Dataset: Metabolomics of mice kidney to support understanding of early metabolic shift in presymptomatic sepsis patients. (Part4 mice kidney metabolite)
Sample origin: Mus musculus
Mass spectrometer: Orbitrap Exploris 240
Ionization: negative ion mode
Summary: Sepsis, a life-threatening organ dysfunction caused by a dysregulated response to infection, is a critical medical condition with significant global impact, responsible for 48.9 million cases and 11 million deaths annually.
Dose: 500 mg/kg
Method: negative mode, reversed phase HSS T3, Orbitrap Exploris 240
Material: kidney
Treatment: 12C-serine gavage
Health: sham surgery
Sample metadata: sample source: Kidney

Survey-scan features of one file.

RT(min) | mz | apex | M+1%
5.90 | 338.149 | 7.5e4 | -
5.91 | 520.289 | 1.6e5 | -
5.92 | 677.332 | 1.4e5 | 70
5.92 | 167.928 | 1.1e5 | -
5.92 | 279.084 | 6.7e4 | -
5.92 | 308.864 | 5.9e4 | -
5.92 | 248.903 | 5.3e4 | -
5.92 | 459.171 | 4.7e4 | -
5.93 | 137.899 | 2.1e5 | -
5.93 | 229.874 | 2.1e5 | -
5.93 | 183.848 | 2.0e5 | -
5.93 | 219.845 | 1.9e5 | -
5.93 | 205.840 | 1.6e5 | -
5.93 | 239.903 | 1.5e5 | -
5.93 | 185.845 | 1.4e5 | -
5.93 | 326.830 | 1.4e5 | 13
5.93 | 221.842 | 1.3e5 | -
5.93 | 231.871 | 7.9e4 | -
5.93 | 240.855 | 7.6e4 | -
5.93 | 762.414 | 6.7e4 | 91
5.93 | 210.884 | 4.8e4 | -
5.94 | 172.868 | 1.7e5 | -
5.94 | 497.237 | 1.5e5 | -
5.94 | 193.877 | 1.0e5 | -
5.94 | 257.913 | 7.6e4 | -
5.94 | 172.991 | 6.2e4 | -
5.94 | 358.198 | 5.4e4 | -
5.95 | 374.078 | 3.9e5 | -
5.95 | 364.049 | 3.7e5 | 16
5.95 | 354.020 | 2.5e5 | -
5.95 | 356.017 | 1.5e5 | -
5.95 | 345.178 | 1.1e5 | -
5.95 | 248.887 | 1.1e5 | -
5.95 | 533.346 | 1.0e5 | -
5.95 | 311.107 | 9.9e4 | -
5.95 | 253.119 | 8.1e4 | -
5.95 | 826.935 | 6.3e4 | 67
5.96 | 126.881 | 3.0e5 | -
5.96 | 294.084 | 1.1e5 | -
5.96 | 372.944 | 1.0e5 | -
5.96 | 355.028 | 9.5e4 | -
5.96 | 329.081 | 8.6e4 | -
5.96 | 382.973 | 8.0e4 | -
5.96 | 374.941 | 7.3e4 | -
5.96 | 393.001 | 6.8e4 | -
5.96 | 134.047 | 5.3e4 | -
5.97 | 678.278 | 1.8e5 | -
5.97 | 248.079 | 9.8e4 | -
5.99 | 241.120 | 1.0e5 | -
5.99 | 373.123 | 8.4e4 | -
5.99 | 313.049 | 8.1e4 | -
5.99 | 281.112 | 7.8e4 | -
5.99 | 707.841 | 4.8e4 | 76
6.00 | 330.204 | 1.2e5 | -
6.00 | 641.346 | 8.0e4 | 80
6.01 | 125.873 | 4.0e5 | -
6.01 | 974.000 | 7.0e4 | 110
6.01 | 868.413 | 7.0e4 | 110
6.01 | 243.890 | 6.0e4 | -
6.02 | 130.087 | 1.0e5 | -
6.02 | 267.096 | 7.1e4 | -
6.02 | 947.506 | 6.0e4 | 48
6.02 | 471.207 | 5.2e4 | -
6.02 | 723.269 | 5.1e4 | -
6.03 | 300.193 | 1.6e5 | -
6.03 | 414.186 | 8.7e4 | -
6.03 | 230.997 | 6.1e4 | -
6.04 | 227.140 | 1.8e5 | 15
6.04 | 149.887 | 8.8e4 | -
6.04 | 315.168 | 5.7e4 | -
6.05 | 408.077 | 2.4e5 | -
6.05 | 371.230 | 2.0e5 | 22
6.05 | 319.983 | 1.7e5 | -
6.05 | 264.957 | 1.6e5 | -
6.05 | 254.928 | 1.6e5 | 12
6.05 | 274.986 | 1.4e5 | -
6.05 | 309.955 | 1.1e5 | -
6.05 | 266.954 | 5.5e4 | -
6.05 | 277.935 | 5.1e4 | -
6.05 | 287.963 | 5.1e4 | -
6.05 | 197.043 | 4.8e4 | -
6.05 | 420.916 | 4.7e4 | -
6.06 | 817.433 | 1.3e5 | 41
6.06 | 319.098 | 1.1e5 | -
6.06 | 438.073 | 9.0e4 | -
6.06 | 321.985 | 6.9e4 | -
6.06 | 428.044 | 6.2e4 | -
6.06 | 449.252 | 6.0e4 | -
6.06 | 332.013 | 5.8e4 | -
6.06 | 318.167 | 4.8e4 | -
6.06 | 373.173 | 4.8e4 | -
6.08 | 584.758 | 2.3e5 | 60
6.08 | 467.262 | 1.1e5 | -
6.08 | 350.020 | 1.1e5 | -
6.08 | 339.992 | 8.3e4 | -
6.08 | 365.097 | 7.3e4 | -
6.08 | 375.968 | 5.7e4 | -
6.08 | 473.186 | 5.4e4 | -
6.08 | 393.076 | 5.1e4 | -
6.08 | 821.389 | 4.8e4 | -
6.09 | 171.012 | 1.5e5 | -
6.09 | 423.037 | 9.0e4 | -
6.09 | 448.137 | 6.4e4 | -
6.10 | 334.144 | 2.3e5 | -
6.10 | 212.002 | 1.3e5 | -
6.10 | 302.136 | 6.0e4 | -
6.11 | 302.172 | 1.8e5 | -
6.11 | 444.196 | 1.0e5 | -
6.11 | 487.252 | 6.9e4 | -
6.11 | 375.171 | 5.5e4 | -
6.11 | 602.262 | 4.7e4 | -
6.12 | 292.130 | 3.9e5 | 15
6.12 | 354.020 | 2.5e5 | -
6.12 | 356.017 | 1.6e5 | -
6.12 | 674.343 | 1.2e5 | -
6.12 | 357.250 | 1.0e5 | -
6.12 | 548.207 | 8.8e4 | -
6.12 | 505.231 | 6.6e4 | -
6.12 | 475.011 | 4.8e4 | -
6.13 | 221.093 | 4.1e5 | -
6.13 | 288.156 | 3.6e5 | 11
6.13 | 346.162 | 2.5e5 | 16
6.13 | 385.993 | 8.9e4 | -
6.13 | 329.183 | 8.0e4 | -
6.13 | 366.015 | 5.3e4 | 25
6.14 | 406.050 | 2.4e5 | -
6.14 | 408.178 | 2.0e5 | 23
6.14 | 396.021 | 1.6e5 | -
6.14 | 156.067 | 1.0e5 | -
6.14 | 315.117 | 9.7e4 | -
6.14 | 375.120 | 9.6e4 | -
6.14 | 387.989 | 6.6e4 | -
6.14 | 614.352 | 5.1e4 | -
6.15 | 188.093 | 2.6e5 | -
6.15 | 300.193 | 1.5e5 | -
6.15 | 274.120 | 1.3e5 | -
6.15 | 260.104 | 9.7e4 | -
6.15 | 414.186 | 7.7e4 | -
6.15 | 116.035 | 6.9e4 | -
6.15 | 286.177 | 6.4e4 | -
6.15 | 472.278 | 5.9e4 | -
6.16 | 348.005 | 3.4e5 | -
6.16 | 459.319 | 2.8e5 | 30
6.16 | 349.013 | 2.6e5 | -
6.16 | 642.322 | 2.0e5 | 32
6.16 | 385.257 | 1.7e5 | -
6.16 | 485.225 | 1.7e5 | 26
6.16 | 338.984 | 1.2e5 | -
6.16 | 329.081 | 1.2e5 | -
6.16 | 271.070 | 1.2e5 | -
6.16 | 319.052 | 1.1e5 | -
6.16 | 355.028 | 1.1e5 | -
6.16 | 297.143 | 9.1e4 | -
6.16 | 337.976 | 9.1e4 | -
6.16 | 343.149 | 9.0e4 | -
6.16 | 558.237 | 9.0e4 | -
6.16 | 394.011 | 8.5e4 | -
6.16 | 417.000 | 6.6e4 | -
6.16 | 357.024 | 6.6e4 | -
6.16 | 370.084 | 5.5e4 | -
6.16 | 328.073 | 5.2e4 | -
6.16 | 471.208 | 5.1e4 | -
6.16 | 365.130 | 4.8e4 | -
6.18 | 318.167 | 1.3e5 | -
6.18 | 366.215 | 1.0e5 | -
6.18 | 145.051 | 9.6e4 | -
6.18 | 552.782 | 8.2e4 | -
6.18 | 859.408 | 6.8e4 | -
6.18 | 402.150 | 6.5e4 | -
6.18 | 324.133 | 5.5e4 | -
6.19 | 509.213 | 2.1e5 | -
6.19 | 587.230 | 1.1e5 | -
6.19 | 511.211 | 8.0e4 | -
6.19 | 142.051 | 6.5e4 | -
6.20 | 370.002 | 3.0e5 | -
6.20 | 364.036 | 2.8e5 | 32
6.20 | 354.007 | 2.7e5 | 33
6.20 | 379.112 | 2.5e5 | 16
6.20 | 359.974 | 1.7e5 | 39
6.20 | 117.056 | 1.4e5 | -
6.20 | 371.999 | 1.1e5 | -
6.20 | 335.034 | 1.0e5 | -
6.20 | 325.005 | 9.8e4 | -
6.20 | 333.107 | 7.9e4 | -
6.20 | 391.981 | 6.9e4 | -
6.20 | 303.096 | 6.9e4 | -
6.20 | 519.242 | 5.9e4 | -
6.21 | 319.984 | 2.6e5 | -
6.21 | 254.928 | 2.5e5 | 11
6.21 | 274.986 | 2.4e5 | -
6.21 | 215.002 | 2.2e5 | -
6.21 | 309.955 | 1.3e5 | -
6.21 | 389.984 | 1.1e5 | -
6.21 | 733.387 | 1.1e5 | 84
6.21 | 259.130 | 9.9e4 | -
6.21 | 266.954 | 9.3e4 | -
6.21 | 277.935 | 8.8e4 | -
6.21 | 840.506 | 8.4e4 | -
6.21 | 218.952 | 8.3e4 | -
6.21 | 420.916 | 8.0e4 | -
